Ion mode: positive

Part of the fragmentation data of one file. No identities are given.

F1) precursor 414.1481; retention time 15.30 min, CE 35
<pre>
* 222.1020 [21]
* 222.1159 [22]
* 269.0632 [124]
* 270.0850 [47]
* 295.0987 [22]
* 366.1643 [1000]
* 367.1670 [21]
* 367.1967 [40]
</pre>

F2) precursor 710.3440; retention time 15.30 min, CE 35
<pre>
* 323.1796 [22]
* 471.2985 [27]
* 473.2779 [20]
* 499.2479 [41]
* 499.2952 [64]
* 517.3070 [1000]
* 517.3454 [56]
</pre>

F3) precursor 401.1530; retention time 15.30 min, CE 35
<pre>
* 150.0398 [76]
* 178.0257 [450]
* 179.0390 [89]
* 192.0517 [24]
* 209.0729 [35]
* 209.0855 [83]
* 296.0613 [73]
* 297.0860 [38]
* 298.0766 [24]
* 298.0985 [45]
* 299.1018 [28]
* 356.0788 [1000]
</pre>

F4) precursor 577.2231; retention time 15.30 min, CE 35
<pre>
* 211.0387 [242]
* 255.0430 [241]
* 255.0668 [1000]
* 281.0641 [241]
* 281.0839 [507]
* 287.1546 [230]
* 299.0952 [593]
* 325.0876 [360]
* 325.1123 [671]
* 343.1231 [234]
* 387.1523 [338]
* 475.1666 [862]
* 476.2135 [215]
* 517.2571 [651]
* 517.3071 [997]
* 521.2786 [231]
* 533.1590 [249]
* 533.2116 [371]
* 537.2012 [327]
* 537.2538 [498]
* 559.1806 [193]
* 559.2365 [323]
</pre>

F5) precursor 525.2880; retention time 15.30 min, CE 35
<pre>
* 467.0836 [293]
* 467.0996 [1000]
* 507.0830 [495]
</pre>

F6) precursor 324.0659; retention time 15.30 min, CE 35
<pre>
* 221.0784 [43]
* 226.1049 [80]
* 251.1177 [375]
* 252.1257 [141]
* 277.0958 [102]
* 279.1128 [412]
* 283.0392 [136]
* 283.0854 [43]
* 283.9674 [103]
* 300.9694 [47]
* 301.0495 [618]
* 301.0952 [45]
* 301.9782 [79]
* 302.0005 [51]
* 305.0999 [62]
* 305.1366 [58]
* 305.1739 [79]
* 306.1336 [50]
* 307.0851 [56]
* 319.0602 [1000]
* 320.0632 [101]
* 324.0652 [116]
</pre>

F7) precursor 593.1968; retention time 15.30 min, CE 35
<pre>
* 227.0133 [181]
* 271.0415 [322]
* 297.0585 [148]
* 315.0464 [239]
* 315.0700 [510]
* 341.0604 [192]
* 341.0870 [346]
* 359.0982 [162]
* 385.1157 [131]
* 403.1269 [115]
* 491.1393 [636]
* 491.1852 [1000]
* 492.1879 [127]
* 513.1268 [140]
* 513.1748 [212]
* 517.3066 [106]
* 537.2011 [275]
* 537.2537 [408]
* 549.1302 [159]
* 549.1837 [221]
* 575.1528 [116]
* 575.2091 [177]
</pre>

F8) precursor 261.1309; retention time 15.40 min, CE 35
<pre>
* 130.0649 [83]
* 135.0441 [75]
* 158.0601 [232]
* 196.1693 [85]
* 202.0861 [99]
* 214.1800 [682]
* 215.1067 [73]
* 215.1834 [150]
* 216.1129 [219]
* 219.8978 [734]
* 220.9816 [223]
* 224.1644 [94]
* 237.9084 [934]
* 238.9921 [568]
* 239.0363 [81]
* 242.1750 [1000]
* 243.0768 [119]
* 243.1012 [419]
* 243.1154 [107]
* 243.1372 [198]
* 243.1783 [198]
* 257.0030 [463]
</pre>

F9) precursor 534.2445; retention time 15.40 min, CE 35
<pre>
* 156.0793 [431]
* 254.1029 [189]
* 254.1200 [403]
* 300.1058 [458]
* 300.1275 [826]
* 361.1766 [247]
* 455.0152 [313]
* 455.0561 [476]
* 464.1789 [230]
* 464.2205 [335]
* 472.2194 [187]
* 472.2631 [298]
* 478.1571 [312]
* 478.2010 [467]
* 489.2154 [392]
* 489.2621 [1000]
* 490.2293 [464]
* 490.2747 [783]
* 516.2064 [521]
* 516.2556 [818]
* 517.2573 [481]
* 517.3068 [536]
</pre>

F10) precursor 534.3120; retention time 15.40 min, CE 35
<pre>
* 235.1231 [106]
* 279.1516 [92]
* 323.1555 [70]
* 323.1797 [127]
* 367.1794 [57]
* 367.2087 [92]
* 411.2372 [81]
* 429.2115 [60]
* 429.2484 [103]
* 455.0149 [85]
* 455.0556 [130]
* 471.2550 [72]
* 471.2986 [112]
* 473.2346 [66]
* 473.2775 [102]
* 488.2131 [108]
* 488.2586 [178]
* 499.2480 [281]
* 499.2954 [430]
* 500.2982 [63]
* 518.2606 [664]
* 518.3100 [1000]
</pre>

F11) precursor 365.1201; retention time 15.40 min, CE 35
<pre>
* 153.9990 [91]
* 177.9989 [97]
* 189.0890 [105]
* 195.0254 [81]
* 212.1280 [195]
* 233.0697 [52]
* 241.0310 [577]
* 244.1001 [1000]
* 245.1033 [87]
* 246.1160 [184]
* 289.9993 [114]
* 306.1604 [80]
* 319.1141 [251]
* 321.1228 [86]
* 323.0444 [59]
* 324.0650 [52]
* 324.9093 [55]
* 341.9629 [59]
* 342.9199 [108]
* 347.1106 [85]
* 347.1838 [61]
* 348.1431 [51]
</pre>

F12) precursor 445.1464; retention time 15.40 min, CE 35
<pre>
* 149.0961 [135]
* 177.1273 [164]
* 232.9848 [85]
* 234.9809 [58]
* 241.0310 [173]
* 249.0804 [164]
* 269.0791 [82]
* 269.1367 [302]
* 269.1729 [212]
* 270.1145 [148]
* 274.1439 [85]
* 292.1541 [196]
* 324.1261 [1000]
* 325.1296 [136]
* 326.1420 [327]
* 327.1449 [60]
* 381.1815 [91]
* 385.1172 [138]
* 399.1402 [276]
* 403.1272 [200]
* 427.1295 [124]
* 427.1939 [85]
</pre>

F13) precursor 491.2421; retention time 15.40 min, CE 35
<pre>
* 312.2167 [371]
* 313.2232 [116]
* 314.1381 [26]
* 314.2304 [31]
* 315.0847 [26]
* 315.1198 [38]
* 315.1409 [32]
* 316.1180 [29]
* 316.1529 [68]
* 330.2272 [194]
* 331.2305 [22]
* 362.1993 [1000]
* 363.2026 [126]
* 411.9647 [34]
* 473.2601 [121]
* 474.2227 [28]
* 474.2616 [56]
</pre>

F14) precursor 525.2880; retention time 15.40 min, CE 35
<pre>
* 507.0123 [1000]
</pre>

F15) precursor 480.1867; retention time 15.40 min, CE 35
<pre>
* 168.1019 [47]
* 203.0702 [660]
* 204.0737 [59]
* 221.0805 [39]
* 287.1310 [28]
* 303.1203 [36]
* 304.0909 [27]
* 304.1192 [83]
* 304.1544 [1000]
* 305.1009 [75]
* 305.1360 [70]
* 305.1576 [124]
* 322.1045 [22]
* 364.9289 [22]
* 379.1024 [310]
* 380.1062 [26]
* 400.0484 [38]
* 401.0450 [31]
* 420.1052 [26]
* 445.1520 [36]
* 456.9733 [22]
* 463.0298 [27]
</pre>

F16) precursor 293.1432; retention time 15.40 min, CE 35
<pre>
* 183.0828 [25]
* 196.0796 [25]
* 196.0912 [26]
* 205.0970 [26]
* 218.0918 [28]
* 218.1054 [31]
* 227.0965 [27]
* 227.1112 [26]
* 240.1039 [31]
* 240.1196 [31]
* 249.1087 [25]
* 249.1254 [25]
* 262.1161 [24]
* 262.1339 [26]
* 271.1395 [1000]
* 272.1228 [33]
* 272.1423 [34]
* 275.0999 [26]
* 275.1178 [51]
* 275.1371 [41]
* 277.0861 [28]
* 277.1056 [28]
</pre>

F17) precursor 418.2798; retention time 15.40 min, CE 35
<pre>
* 121.0646 [132]
* 139.0753 [795]
* 205.0970 [119]
* 207.1013 [140]
* 211.0962 [105]
* 221.1535 [386]
* 239.1639 [168]
* 241.1069 [1000]
* 242.0803 [250]
* 242.1185 [184]
* 242.1540 [133]
* 243.0624 [139]
* 243.1002 [202]
* 293.1363 [155]
* 305.1866 [304]
* 307.1150 [87]
* 323.1850 [214]
* 339.0037 [162]
* 374.1526 [87]
* 394.8820 [89]
* 400.0808 [124]
* 401.1807 [129]
</pre>

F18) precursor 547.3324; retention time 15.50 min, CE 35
<pre>
* 175.0997 [233]
* 221.1434 [1000]
* 265.1535 [326]
* 265.1716 [653]
* 283.1832 [741]
* 309.1771 [497]
* 309.2000 [919]
* 327.1865 [420]
* 327.2115 [746]
* 353.2285 [851]
* 371.2100 [334]
* 371.2404 [551]
* 397.2239 [323]
* 397.2575 [529]
* 415.2333 [424]
* 415.2691 [699]
* 441.2468 [265]
* 441.2861 [407]
* 460.3015 [274]
* 504.2827 [268]
* 504.3303 [416]
* 529.3443 [325]
</pre>

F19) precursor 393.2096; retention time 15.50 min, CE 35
<pre>
* 165.0910 [141]
* 183.1014 [211]
* 201.1119 [186]
* 201.1233 [616]
* 217.0472 [373]
* 217.0845 [495]
* 217.1224 [159]
* 218.0421 [258]
* 218.0806 [143]
* 229.1181 [422]
* 259.0823 [115]
* 302.8199 [113]
* 306.0394 [97]
* 313.0849 [138]
* 322.2533 [92]
* 329.1323 [106]
* 351.0740 [101]
* 364.0812 [303]
* 375.1429 [117]
* 375.2289 [111]
* 376.1827 [242]
* 393.2093 [1000]
</pre>

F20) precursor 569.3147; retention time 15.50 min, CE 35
<pre>
* 569.3142 [1000]
</pre>

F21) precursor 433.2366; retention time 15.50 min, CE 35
<pre>
* 130.0862 [82]
* 144.1019 [129]
* 151.1117 [52]
* 169.1221 [69]
* 237.1020 [269]
* 238.1056 [245]
* 239.1087 [229]
* 253.1433 [1000]
* 254.1466 [89]
* 257.0788 [74]
* 257.1155 [55]
* 258.1116 [61]
* 298.2010 [346]
* 314.2324 [57]
* 346.2038 [47]
* 372.2199 [88]
* 374.1631 [219]
* 405.1442 [50]
* 414.3363 [43]
* 415.2542 [161]
* 416.2101 [74]
* 416.2568 [63]
</pre>

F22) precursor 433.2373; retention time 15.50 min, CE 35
<pre>
* 130.0863 [83]
* 144.1019 [136]
* 151.1119 [58]
* 169.1225 [59]
* 253.1436 [1000]
* 254.1470 [89]
* 257.0795 [554]
* 257.1146 [83]
* 258.0836 [45]
* 258.1117 [138]
* 298.2015 [336]
* 299.2050 [43]
* 304.1576 [37]
* 314.2328 [57]
* 346.2052 [42]
* 372.2205 [68]
* 374.1634 [236]
* 387.1325 [86]
* 405.1440 [50]
* 415.2542 [235]
* 416.2112 [77]
* 416.2570 [116]
</pre>

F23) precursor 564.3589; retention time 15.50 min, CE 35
<pre>
* 547.3565 [1000]
* 547.3982 [56]
* 548.3050 [100]
</pre>

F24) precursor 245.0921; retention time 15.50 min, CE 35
<pre>
* 170.0646 [1000]
* 171.0585 [76]
* 171.0727 [24]
</pre>

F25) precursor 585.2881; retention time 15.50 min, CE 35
<pre>
* 178.2290 [92]
* 233.0604 [126]
* 233.0749 [291]
* 277.0840 [196]
* 277.1036 [393]
* 321.1080 [187]
* 321.1316 [344]
* 347.1215 [126]
* 347.1486 [198]
* 365.1315 [189]
* 365.1609 [310]
* 391.1452 [170]
* 391.1776 [285]
* 409.1906 [142]
* 435.2054 [178]
* 453.2170 [72]
* 497.2001 [161]
* 497.2464 [179]
* 541.2237 [678]
* 541.2761 [1000]
* 542.2281 [55]
* 542.2799 [158]
</pre>

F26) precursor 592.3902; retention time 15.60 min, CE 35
<pre>
* 177.1153 [132]
* 221.1432 [157]
* 265.1534 [80]
* 265.1714 [162]
* 283.1831 [72]
* 309.1770 [126]
* 309.1999 [230]
* 327.2113 [82]
* 353.2002 [120]
* 353.2285 [211]
* 371.2399 [67]
* 397.2239 [78]
* 397.2574 [136]
* 415.2690 [99]
* 441.2860 [104]
* 459.2562 [169]
* 459.2973 [266]
* 503.2790 [246]
* 503.3270 [373]
* 529.3443 [86]
* 548.3049 [683]
* 548.3594 [1000]
</pre>

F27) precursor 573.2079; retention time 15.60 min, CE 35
<pre>
* 351.1539 [43]
* 351.1816 [80]
* 366.1014 [32]
* 366.1305 [60]
* 379.1784 [35]
* 397.1898 [1000]
* 397.2161 [56]
* 398.1594 [88]
* 398.1929 [144]
* 463.2045 [30]
* 493.1702 [43]
* 493.2169 [67]
* 509.2126 [268]
* 510.1672 [45]
* 510.2160 [69]
* 511.1797 [23]
* 511.2291 [38]
* 527.1734 [734]
* 527.2239 [224]
* 528.1763 [140]
* 528.2278 [211]
* 537.2092 [28]
</pre>

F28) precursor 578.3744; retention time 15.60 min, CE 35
<pre>
* 177.1153 [201]
* 221.1433 [170]
* 265.1715 [198]
* 283.1829 [96]
* 309.1770 [143]
* 309.1999 [268]
* 327.2117 [113]
* 353.2005 [128]
* 353.2285 [234]
* 371.2398 [97]
* 397.2577 [134]
* 415.2330 [120]
* 415.2690 [172]
* 441.2857 [130]
* 459.2561 [209]
* 459.2976 [342]
* 503.2790 [224]
* 503.3268 [338]
* 548.3050 [689]
* 548.3595 [1000]
* 561.2802 [125]
* 561.3361 [174]
</pre>

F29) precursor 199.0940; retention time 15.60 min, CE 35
<pre>
* 74.0964 [203]
* 100.0755 [77]
* 108.0446 [127]
* 152.0705 [63]
* 152.0818 [142]
* 154.0861 [62]
* 156.0477 [639]
* 157.0512 [121]
* 157.1010 [55]
* 158.9613 [589]
* 158.9964 [156]
* 163.0865 [200]
* 171.0874 [277]
* 175.9918 [466]
* 176.9718 [191]
* 176.9995 [167]
* 181.0722 [189]
* 181.0861 [112]
* 181.0971 [517]
* 182.0811 [158]
* 182.0921 [57]
* 182.1175 [1000]
</pre>

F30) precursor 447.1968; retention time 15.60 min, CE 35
<pre>
* 164.9207 [27]
* 183.0804 [187]
* 225.1121 [29]
* 253.1548 [69]
* 270.1142 [36]
* 271.0600 [482]
* 271.0947 [163]
* 271.1508 [36]
* 271.1659 [44]
* 272.0634 [53]
* 272.0919 [38]
* 272.1282 [63]
* 272.1650 [59]
* 288.0712 [41]
* 401.1125 [31]
* 407.0321 [69]
* 412.1599 [53]
* 425.0431 [46]
* 429.1867 [1000]
* 429.2337 [148]
* 430.1928 [129]
* 430.2369 [55]
</pre>

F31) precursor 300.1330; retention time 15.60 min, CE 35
<pre>
* 161.0647 [74]
* 181.0621 [37]
* 183.0778 [195]
* 196.0856 [102]
* 203.0753 [134]
* 205.0909 [285]
* 218.0987 [154]
* 225.0884 [323]
* 227.1040 [223]
* 234.0936 [29]
* 240.1119 [95]
* 247.1015 [327]
* 249.1171 [1000]
* 250.1200 [29]
* 256.1068 [250]
* 262.1250 [89]
* 269.1146 [125]
* 271.1303 [221]
* 277.9543 [46]
* 278.1199 [180]
* 283.1753 [121]
* 291.1277 [29]
</pre>

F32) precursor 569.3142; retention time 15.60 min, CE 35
<pre>
* 569.3394 [1000]
* 569.3836 [56]
</pre>

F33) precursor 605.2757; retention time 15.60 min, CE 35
<pre>
* 195.0604 [13]
* 239.0865 [47]
* 243.1201 [12]
* 265.1022 [20]
* 283.1128 [49]
* 287.1465 [23]
* 309.1284 [44]
* 327.1389 [17]
* 331.1726 [10]
* 353.1545 [15]
* 371.1652 [9]
* 415.1916 [15]
* 503.2437 [89]
* 504.2471 [9]
* 556.3482 [10]
* 561.3116 [112]
* 565.2828 [36]
* 574.3584 [23]
* 585.2695 [53]
* 586.2728 [9]
* 587.2650 [22]
* 605.2753 [1000]
</pre>

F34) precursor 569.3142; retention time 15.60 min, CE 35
<pre>
* 569.2490 [1000]
</pre>

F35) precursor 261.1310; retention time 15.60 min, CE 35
<pre>
* 137.0597 [84]
* 165.0910 [78]
* 215.1069 [62]
* 215.1429 [57]
* 216.1131 [178]
* 219.8979 [885]
* 221.0130 [57]
* 233.0697 [70]
* 233.1059 [95]
* 233.1649 [144]
* 234.0802 [157]
* 237.8845 [86]
* 237.9084 [1000]
* 238.0285 [76]
* 239.0233 [57]
* 239.0591 [55]
* 243.0651 [126]
* 243.1015 [324]
* 243.1147 [93]
* 243.1378 [464]
* 244.0956 [99]
* 255.9191 [64]
</pre>

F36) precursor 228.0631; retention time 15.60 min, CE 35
<pre>
* 70.0652 [306]
* 85.0283 [44]
* 114.0548 [49]
* 114.0660 [48]
* 124.0756 [92]
* 126.0911 [34]
* 142.0862 [1000]
* 170.0812 [54]
* 181.0969 [41]
* 182.0965 [41]
* 187.0078 [605]
* 187.9917 [45]
* 188.0108 [37]
* 201.0096 [37]
* 201.0910 [42]
* 205.0183 [86]
* 209.0927 [38]
* 209.1176 [79]
* 209.1539 [50]
* 210.0872 [114]
* 210.1123 [42]
* 215.0138 [33]
</pre>

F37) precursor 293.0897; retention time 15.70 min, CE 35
<pre>
* 151.0750 [80]
* 168.1017 [111]
* 169.1052 [103]
* 170.1069 [85]
* 189.1023 [120]
* 191.1067 [183]
* 209.1172 [118]
* 211.1327 [101]
* 213.1020 [114]
* 230.1539 [336]
* 235.0941 [112]
* 249.1233 [1000]
* 271.0260 [160]
* 274.1440 [109]
* 275.0488 [85]
* 275.1040 [162]
* 275.1268 [607]
* 275.1649 [123]
* 275.2006 [80]
* 276.0899 [165]
* 276.1216 [179]
* 276.1412 [109]
</pre>

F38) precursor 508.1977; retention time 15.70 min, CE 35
<pre>
* 332.1034 [1000]
* 333.0578 [151]
</pre>

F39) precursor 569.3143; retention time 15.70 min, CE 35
<pre>
* 569.2824 [679]
* 569.3391 [1000]
* 569.3834 [56]
</pre>

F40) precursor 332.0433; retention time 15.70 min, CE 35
<pre>
* 177.0580 [1000]
* 178.0514 [33]
* 178.0616 [79]
* 252.0763 [116]
* 252.0931 [240]
* 257.0009 [279]
* 257.0181 [583]
* 258.0211 [44]
* 272.1468 [23]
* 272.1647 [29]
* 273.0983 [68]
* 273.1172 [125]
* 290.0210 [32]
* 290.0420 [57]
* 308.0307 [53]
* 308.0535 [100]
* 313.1877 [22]
* 314.0710 [30]
* 314.0932 [45]
* 314.1268 [26]
* 314.1500 [36]
* 315.1069 [35]
</pre>

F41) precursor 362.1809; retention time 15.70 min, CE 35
<pre>
* 109.1025 [325]
* 110.1056 [38]
* 151.1142 [727]
* 152.1175 [57]
* 169.1255 [1000]
* 170.1290 [50]
* 260.1370 [36]
* 282.0549 [25]
* 301.1670 [33]
* 305.1439 [79]
* 305.1664 [139]
* 319.9907 [38]
* 327.1289 [167]
* 327.1536 [307]
* 328.1569 [34]
* 345.1377 [382]
* 345.1653 [730]
* 345.1932 [61]
* 345.2170 [50]
* 346.1680 [43]
</pre>

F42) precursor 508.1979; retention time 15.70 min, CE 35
<pre>
* 332.1508 [1000]
* 333.1537 [33]
* 333.1794 [53]
</pre>

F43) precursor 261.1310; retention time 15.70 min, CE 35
<pre>
* 159.1209 [149]
* 165.0953 [157]
* 216.1069 [161]
* 216.1196 [162]
* 233.0986 [148]
* 233.1130 [106]
* 234.0725 [140]
* 234.0876 [147]
* 237.8764 [85]
* 237.8878 [197]
* 237.9006 [1000]
* 237.9162 [990]
* 238.0211 [102]
* 238.0359 [83]
* 243.0935 [294]
* 243.1088 [288]
* 243.1300 [581]
* 243.1458 [516]
* 244.0889 [99]
* 244.1251 [83]
* 255.9103 [479]
* 255.9276 [489]
</pre>

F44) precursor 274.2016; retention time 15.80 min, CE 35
<pre>
* 85.0248 [35]
* 85.1027 [92]
* 167.0773 [29]
* 196.1063 [75]
* 196.1179 [85]
* 215.1211 [957]
* 215.1344 [1000]
* 216.1244 [73]
* 216.1381 [77]
* 232.9698 [23]
* 232.9844 [25]
* 250.9792 [20]
* 257.1088 [23]
</pre>

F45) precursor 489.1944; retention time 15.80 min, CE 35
<pre>
* 213.1234 [34]
* 300.8345 [63]
* 313.1050 [24]
* 313.1620 [1000]
* 314.1372 [44]
* 314.1649 [107]
* 318.8451 [39]
* 331.1430 [25]
* 471.1827 [23]
</pre>

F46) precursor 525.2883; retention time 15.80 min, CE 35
<pre>
* 393.1541 [106]
* 467.1648 [631]
* 467.2072 [1000]
* 481.2784 [104]
</pre>

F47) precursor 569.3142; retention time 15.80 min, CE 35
<pre>
* 569.1942 [1000]
</pre>

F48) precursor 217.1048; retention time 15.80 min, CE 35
<pre>
* 157.1054 [112]
* 171.0851 [94]
* 171.1215 [198]
* 175.0802 [100]
* 175.1166 [122]
* 176.9768 [1000]
* 189.0854 [108]
* 189.0965 [138]
* 189.1221 [118]
* 189.1331 [141]
* 189.9980 [164]
* 190.0092 [184]
* 194.0444 [89]
* 199.0694 [104]
* 199.0813 [129]
* 199.1055 [249]
* 199.1177 [281]
* 199.1540 [88]
* 199.9821 [211]
* 199.9939 [220]
* 208.0079 [143]
* 208.0204 [161]
</pre>

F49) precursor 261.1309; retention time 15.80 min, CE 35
<pre>
* 183.0468 [67]
* 201.1272 [51]
* 215.1063 [55]
* 216.1133 [192]
* 217.1047 [79]
* 217.1166 [71]
* 219.8977 [805]
* 220.0052 [66]
* 221.0118 [215]
* 232.0999 [343]
* 233.0696 [71]
* 233.1047 [209]
* 237.9083 [1000]
* 239.0227 [667]
* 239.0589 [97]
* 243.0131 [85]
* 243.1012 [403]
* 243.1154 [83]
* 243.1378 [208]
* 245.9850 [80]
* 255.9189 [64]
* 257.0333 [240]
</pre>

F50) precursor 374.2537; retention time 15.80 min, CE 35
<pre>
* 109.1025 [60]
* 127.1136 [65]
* 135.1189 [169]
* 149.1350 [44]
* 153.1300 [1000]
* 154.1334 [61]
* 171.1412 [78]
* 177.1309 [58]
* 195.1307 [106]
* 195.1421 [276]
* 213.1404 [194]
* 213.1533 [463]
* 257.0969 [84]
* 257.1140 [174]
* 271.1307 [66]
* 297.1568 [105]
* 297.1784 [207]
* 299.1051 [114]
* 299.1268 [224]
* 300.1300 [40]
* 315.1663 [88]
* 315.1898 [162]
</pre>

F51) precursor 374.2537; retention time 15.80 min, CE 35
<pre>
* 109.1025 [82]
* 127.1135 [54]
* 135.1189 [185]
* 149.1345 [47]
* 153.1300 [1000]
* 154.1332 [48]
* 163.0777 [52]
* 171.1407 [55]
* 177.1310 [72]
* 180.1051 [50]
* 195.1307 [100]
* 195.1420 [284]
* 213.1403 [189]
* 213.1533 [459]
* 297.1569 [119]
* 297.1784 [230]
* 315.1896 [147]
* 329.1954 [45]
* 356.0787 [96]
* 356.0996 [65]
* 356.1257 [107]
* 356.1543 [47]
</pre>

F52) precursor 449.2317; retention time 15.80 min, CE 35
<pre>
* 227.1188 [1000]
* 228.1220 [78]
* 228.1365 [162]
* 260.1377 [65]
* 273.0815 [82]
* 273.0991 [59]
* 273.1173 [80]
* 302.1289 [71]
* 302.1506 [130]
* 320.1746 [219]
* 320.1988 [400]
* 331.1314 [63]
* 344.1368 [141]
* 344.1635 [239]
* 348.1314 [138]
* 348.1590 [277]
* 390.1393 [50]
* 390.1713 [100]
* 430.3103 [58]
* 430.3469 [72]
* 431.1443 [60]
* 431.1803 [76]
</pre>

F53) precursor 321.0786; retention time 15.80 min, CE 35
<pre>
* 275.0261 [59]
* 276.0205 [1000]
* 277.0240 [112]
* 293.8994 [66]
</pre>

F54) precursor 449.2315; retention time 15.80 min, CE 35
<pre>
* 143.1086 [25]
* 227.1187 [186]
* 227.1330 [1000]
* 228.1221 [31]
* 228.1364 [70]
* 260.1383 [23]
* 273.0813 [39]
* 273.1172 [23]
* 302.1289 [34]
* 302.1510 [60]
* 320.1746 [104]
* 320.1987 [190]
* 321.2013 [23]
* 331.1311 [30]
* 344.1366 [61]
* 344.1635 [104]
* 348.1312 [64]
* 348.1587 [114]
* 390.1714 [36]
* 431.1447 [21]
* 431.1806 [25]
</pre>

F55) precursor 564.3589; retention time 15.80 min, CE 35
<pre>
* 547.2184 [1000]
* 548.1923 [66]
* 548.2413 [65]
</pre>

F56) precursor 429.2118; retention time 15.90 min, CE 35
<pre>
* 177.1309 [396]
* 178.1342 [43]
* 217.1504 [50]
* 217.1637 [118]
* 236.1632 [154]
* 236.1784 [328]
* 253.1313 [73]
* 253.1470 [188]
* 253.1583 [129]
* 253.1696 [217]
* 253.1862 [428]
* 287.0956 [43]
* 288.0798 [60]
* 349.0799 [49]
* 349.1072 [86]
* 387.9899 [49]
* 393.2045 [40]
* 411.1503 [55]
* 411.1814 [1000]
* 412.1416 [53]
* 412.1837 [165]
* 412.2196 [209]
</pre>

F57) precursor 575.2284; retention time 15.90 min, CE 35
<pre>
* 517.2448 [1000]
* 517.2832 [56]
</pre>

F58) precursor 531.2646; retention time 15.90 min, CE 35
<pre>
* 191.0841 [58]
* 191.0952 [153]
* 207.1146 [56]
* 207.1272 [137]
* 235.1081 [221]
* 251.1553 [84]
* 295.1623 [57]
* 295.1835 [107]
* 297.1632 [69]
* 323.1556 [60]
* 323.1798 [447]
* 324.1834 [52]
* 339.2120 [76]
* 341.1916 [59]
* 367.1791 [141]
* 383.2411 [64]
* 397.2207 [47]
* 427.2323 [99]
* 455.2251 [136]
* 473.2350 [73]
* 473.2783 [108]
* 485.2337 [1000]
</pre>

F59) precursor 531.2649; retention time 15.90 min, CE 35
<pre>
* 191.0841 [37]
* 191.0953 [97]
* 207.1272 [87]
* 235.1082 [35]
* 251.1553 [52]
* 295.1624 [36]
* 297.1632 [38]
* 323.1799 [285]
* 339.2120 [51]
* 341.1916 [37]
* 367.1793 [92]
* 367.2086 [38]
* 383.2410 [41]
* 411.2373 [108]
* 427.2324 [67]
* 429.2491 [44]
* 455.2253 [87]
* 455.2665 [34]
* 473.2351 [48]
* 473.2782 [71]
* 485.2785 [1000]
* 485.3137 [57]
</pre>

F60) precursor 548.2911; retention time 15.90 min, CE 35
<pre>
* 191.0951 [23]
* 235.1082 [35]
* 279.1319 [30]
* 279.1515 [59]
* 323.1556 [43]
* 323.1799 [80]
* 367.1793 [25]
* 367.2086 [44]
* 411.2373 [27]
* 429.2116 [32]
* 429.2486 [51]
* 455.2661 [27]
* 486.2369 [25]
* 486.2822 [39]
* 531.2355 [656]
* 531.2874 [1000]
* 531.3273 [57]
* 532.2904 [26]
</pre>
